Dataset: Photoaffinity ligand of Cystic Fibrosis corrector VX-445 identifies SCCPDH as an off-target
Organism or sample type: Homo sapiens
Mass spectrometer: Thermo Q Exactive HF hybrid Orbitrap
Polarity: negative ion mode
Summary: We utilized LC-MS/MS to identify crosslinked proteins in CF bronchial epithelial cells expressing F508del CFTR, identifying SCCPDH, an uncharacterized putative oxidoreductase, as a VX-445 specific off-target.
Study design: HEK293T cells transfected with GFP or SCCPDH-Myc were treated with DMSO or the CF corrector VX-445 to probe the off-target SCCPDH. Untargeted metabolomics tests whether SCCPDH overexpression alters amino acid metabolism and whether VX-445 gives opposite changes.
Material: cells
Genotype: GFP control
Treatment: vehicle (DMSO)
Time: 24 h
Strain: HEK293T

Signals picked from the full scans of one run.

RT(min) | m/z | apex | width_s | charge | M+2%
10.41 | 210.940 | 2.0e5 | 4 | 1 | 13
10.41 | 278.915 | 1.6e5 | 4 | 1 | 28
10.41 | 86.994 | 7.5e4 | 7 | - | -
10.41 | 392.896 | 5.1e4 | 5 | - | -
10.41 | 194.927 | 5.0e4 | 2 | - | -
10.41 | 97.959 | 4.1e4 | 4 | - | -
10.41 | 651.047 | 3.4e4 | 5 | 1 | -
10.41 | 396.990 | 3.0e4 | 2 | 2 | -
10.41 | 115.991 | 2.4e4 | 3 | - | -
10.42 | 89.024 | 2.1e5 | 3 | - | -
10.42 | 262.902 | 4.2e4 | 3 | - | -
10.42 | 404.997 | 3.8e4 | 5 | - | -
10.43 | 396.489 | 4.9e4 | 3 | - | -
10.43 | 726.012 | 3.3e4 | 4 | 1 | -
10.43 | 666.044 | 3.1e4 | 3 | 2 | -
10.44 | 704.042 | 3.5e4 | 5 | - | -
10.45 | 89.024 | 2.3e5 | 11 | - | -
10.45 | 112.985 | 1.6e5 | 8 | - | -
10.46 | 349.054 | 3.9e4 | 7 | - | -
10.46 | 174.955 | 2.2e5 | 4 | - | -
10.46 | 248.077 | 3.8e4 | 15 | - | -
10.47 | 164.934 | 1.7e5 | 2 | - | -
10.48 | 158.975 | 3.7e4 | 1 | - | -
10.49 | 132.867 | 7.7e4 | 3 | - | -
10.50 | 134.046 | 5.7e4 | 3 | - | -
10.51 | 174.955 | 2.2e5 | 3 | - | -
10.51 | 132.867 | 8.4e4 | 1 | - | -
10.53 | 164.944 | 4.3e4 | 8 | - | -
10.53 | 202.072 | 2.8e4 | 16 | - | -
10.53 | 132.867 | 9.2e4 | 1 | - | -
10.54 | 159.980 | 1.6e5 | 2 | - | -
10.57 | 191.019 | 9.4e4 | 4 | - | -
10.58 | 259.022 | 2.0e5 | 7 | - | -
10.58 | 112.985 | 1.7e5 | 5 | - | -
10.59 | 134.046 | 5.6e4 | 2 | - | -
10.60 | 191.019 | 1.4e5 | 2 | - | -
10.63 | 132.867 | 1.1e5 | 12 | - | -
10.64 | 134.047 | 5.0e4 | 3 | - | -
10.66 | 112.985 | 1.9e5 | 5 | - | -
10.67 | 191.019 | 2.6e5 | 4 | - | -
10.67 | 106.041 | 5.8e4 | 3 | - | -
10.69 | 78.959 | 2.2e5 | 13 | - | -
10.69 | 111.008 | 3.3e4 | 3 | - | -
10.70 | 89.024 | 2.1e5 | 7 | - | -
10.72 | 112.985 | 1.9e5 | 3 | 1 | -
10.73 | 587.030 | 5.0e4 | 7 | - | -
10.73 | 78.959 | 2.3e5 | 5 | - | -
10.73 | 134.046 | 5.3e4 | 13 | - | -
10.73 | 192.023 | 4.5e4 | 10 | - | -
10.74 | 132.867 | 8.9e4 | 1 | - | -
10.75 | 231.931 | 5.0e4 | 25 | - | -
10.76 | 425.081 | 1.0e5 | 6 | - | -
10.76 | 241.059 | 2.6e4 | 32 | - | -
10.77 | 685.009 | 3.0e4 | 9 | - | -
10.78 | 350.103 | 3.3e4 | 6 | 1 | -
10.80 | 78.959 | 2.2e5 | 3 | - | -
10.80 | 90.010 | 6.2e4 | 21 | - | -
10.81 | 89.024 | 2.2e5 | 15 | - | -
10.83 | 91.030 | 2.8e4 | 23 | - | -
10.84 | 536.069 | 3.6e4 | 6 | - | -
10.85 | 158.978 | 1.7e5 | 4 | - | -
10.85 | 132.867 | 1.0e5 | 10 | - | -
10.85 | 216.928 | 2.9e4 | 28 | - | -
10.88 | 112.985 | 2.0e5 | 16 | - | -
10.89 | 176.935 | 2.8e4 | 28 | - | -
10.91 | 164.956 | 3.2e4 | 29 | - | -
10.91 | 158.978 | 1.4e5 | 11 | - | -
10.92 | 78.959 | 2.2e5 | 18 | - | -
10.92 | 353.004 | 7.0e4 | 6 | - | -
10.93 | 194.946 | 5.0e4 | 27 | - | -
10.94 | 588.076 | 1.5e5 | 6 | 1 | 5
10.95 | 111.008 | 6.8e4 | 21 | - | -
10.95 | 195.050 | 2.9e4 | 29 | - | -
10.96 | 402.995 | 8.1e4 | 21 | - | -
10.96 | 633.128 | 3.6e4 | 6 | 1 | -
10.96 | 709.123 | 2.7e4 | 6 | 1 | -
10.97 | 192.023 | 6.2e4 | 11 | - | -
10.98 | 132.867 | 6.6e4 | 3 | - | -
10.98 | 134.046 | 5.1e4 | 9 | - | -
10.98 | 133.013 | 4.0e4 | 26 | - | -
10.99 | 90.010 | 5.6e4 | 8 | - | -
11.00 | 426.022 | 2.3e5 | 45 | - | -
11.02 | 146.960 | 5.7e4 | 20 | - | -
11.03 | 427.026 | 2.5e4 | 29 | - | -
11.03 | 112.985 | 1.8e5 | 7 | - | -
11.06 | 132.867 | 8.2e4 | 2 | - | -
11.06 | 91.030 | 2.7e4 | 35 | - | -
11.07 | 146.961 | 1.5e5 | 2 | - | -
11.08 | 178.948 | 4.6e4 | 2 | - | -
11.10 | 174.951 | 2.5e4 | 2 | - | -
11.12 | 178.948 | 1.0e5 | 2 | - | -
11.13 | 96.960 | 3.3e4 | 9 | - | -
11.13 | 190.928 | 5.8e4 | 17 | - | -
11.13 | 174.951 | 3.4e4 | 3 | - | -
11.13 | 175.959 | 1.7e5 | 3 | - | -
11.14 | 89.024 | 1.9e5 | 1 | - | -
11.14 | 178.948 | 1.1e5 | 6 | - | -
11.14 | 206.972 | 3.9e4 | 4 | - | -
11.15 | 434.872 | 1.1e5 | 8 | 1 | -
11.15 | 564.830 | 5.4e4 | 6 | 1 | -
11.15 | 502.860 | 3.7e4 | 8 | - | -
11.15 | 180.973 | 3.4e4 | 9 | - | -
11.15 | 178.977 | 3.3e4 | 6 | - | -
11.16 | 118.965 | 9.0e4 | 5 | - | -
11.16 | 176.960 | 6.1e4 | 11 | - | -
11.16 | 164.927 | 5.0e4 | 18 | - | -
11.16 | 226.927 | 9.8e4 | 19 | - | -
11.16 | 132.867 | 8.5e4 | 2 | - | -
11.16 | 176.951 | 3.8e4 | 10 | - | -
11.17 | 310.880 | 7.0e4 | 15 | - | -
11.17 | 107.025 | 4.8e4 | 12 | - | -
11.17 | 570.796 | 2.8e4 | 8 | - | -
11.17 | 440.838 | 4.8e4 | 10 | - | -
11.17 | 208.917 | 4.4e4 | 16 | - | -
11.18 | 242.943 | 3.6e4 | 18 | - | -
11.18 | 372.901 | 4.3e4 | 14 | - | -
11.19 | 78.959 | 1.7e5 | 2 | - | -
11.20 | 378.867 | 2.5e4 | 18 | - | -
11.20 | 106.041 | 8.0e4 | 2 | - | -
11.21 | 132.867 | 8.7e4 | 4 | - | -
11.24 | 89.024 | 2.1e5 | 14 | - | -
11.24 | 132.867 | 9.2e4 | 3 | - | -
11.24 | 104.025 | 3.8e4 | 36 | - | -
11.24 | 94.005 | 2.6e4 | 219 | - | -
11.24 | 134.046 | 5.6e4 | 17 | - | -
11.27 | 191.019 | 1.1e5 | 5 | - | -
11.28 | 146.960 | 2.4e5 | 4 | - | -
11.29 | 338.989 | 1.6e5 | 11 | - | -
11.29 | 132.867 | 9.2e4 | 3 | - | -
11.29 | 175.959 | 7.4e4 | 4 | - | -
11.29 | 178.948 | 5.3e4 | 13 | - | -
11.31 | 89.024 | 1.9e5 | 2 | - | -
11.31 | 191.019 | 1.3e5 | 2 | - | -
11.31 | 96.960 | 2.9e4 | 61 | - | -
11.37 | 191.019 | 2.6e5 | 3 | - | -
11.37 | 742.070 | 4.6e4 | 8 | - | -
11.38 | 146.960 | 1.5e5 | 6 | - | -
11.38 | 116.928 | 3.7e4 | 82 | - | -
11.38 | 90.010 | 5.4e4 | 31 | - | -
11.38 | 604.071 | 2.0e5 | 6 | 1 | 6
11.38 | 78.959 | 1.8e5 | 18 | - | -
11.38 | 190.928 | 5.1e4 | 3 | - | -
11.39 | 175.959 | 6.0e4 | 17 | - | -
11.40 | 118.965 | 3.3e4 | 9 | - | -
11.40 | 111.008 | 2.6e4 | 16 | - | -
11.41 | 89.024 | 2.1e5 | 7 | - | -
11.44 | 89.024 | 2.0e5 | 6 | - | -
11.45 | 132.867 | 8.4e4 | 3 | - | -
11.45 | 112.985 | 1.8e5 | 14 | - | -
11.47 | 134.046 | 5.5e4 | 11 | - | -
11.47 | 91.030 | 2.4e4 | 3 | - | -
11.48 | 146.960 | 1.3e5 | 1 | - | -
11.49 | 191.019 | 2.3e5 | 3 | - | -
11.49 | 146.960 | 1.2e5 | 2 | - | -
11.52 | 190.928 | 5.7e4 | 6 | - | -
11.52 | 78.959 | 1.7e5 | 5 | - | -
11.53 | 132.867 | 9.1e4 | 5 | - | -
11.54 | 190.928 | 5.7e4 | 1 | - | -
11.55 | 146.960 | 1.1e5 | 7 | - | -
11.55 | 90.010 | 5.0e4 | 2 | - | -
11.55 | 112.985 | 1.8e5 | 6 | - | -
11.55 | 190.928 | 5.3e4 | 2 | - | -
11.56 | 248.909 | 2.9e4 | 78 | - | -
11.56 | 158.978 | 5.9e4 | 6 | - | -
11.57 | 191.019 | 2.5e5 | 3 | - | -
11.58 | 368.999 | 3.4e4 | 17 | - | -
11.59 | 112.985 | 1.6e5 | 1 | - | -
11.60 | 191.019 | 2.5e5 | 2 | - | -
11.60 | 134.046 | 5.4e4 | 4 | - | -
11.60 | 90.010 | 5.3e4 | 3 | - | -
11.64 | 89.024 | 1.8e5 | 4 | - | -
11.64 | 146.960 | 9.8e4 | 2 | - | -
11.65 | 190.928 | 6.1e4 | 9 | - | -
11.69 | 134.046 | 5.7e4 | 4 | - | -
11.69 | 158.978 | 5.2e4 | 7 | - | -
11.69 | 78.959 | 1.7e5 | 28 | - | -
11.70 | 90.010 | 5.2e4 | 18 | - | -
11.70 | 106.040 | 5.0e4 | 1 | - | -
11.71 | 89.024 | 1.9e5 | 5 | - | -
11.72 | 112.985 | 1.9e5 | 5 | - | -
11.72 | 146.960 | 8.9e4 | 6 | - | -
11.73 | 132.867 | 1.0e5 | 13 | - | -
11.77 | 112.985 | 1.9e5 | 2 | - | -
11.77 | 132.867 | 9.7e4 | 1 | - | -
11.77 | 146.961 | 7.9e4 | 6 | - | -
11.77 | 190.928 | 5.7e4 | 3 | - | -
11.78 | 442.017 | 2.6e4 | 48 | - | -
11.79 | 132.867 | 1.0e5 | 1 | - | -
11.79 | 89.024 | 2.0e5 | 2 | - | -
11.79 | 146.960 | 7.8e4 | 2 | - | -
11.82 | 158.978 | 5.0e4 | 13 | - | -
11.83 | 107.025 | 4.6e4 | 32 | - | -
11.86 | 338.989 | 1.3e5 | 11 | - | -
11.86 | 132.867 | 1.0e5 | 2 | - | -
11.88 | 132.867 | 1.0e5 | 1 | - | -
11.89 | 190.928 | 6.5e4 | 8 | - | -
11.90 | 146.960 | 6.7e4 | 6 | - | -
11.91 | 107.025 | 4.6e4 | 7 | - | -
11.92 | 190.928 | 5.9e4 | 2 | - | -
11.93 | 90.010 | 5.3e4 | 8 | - | -
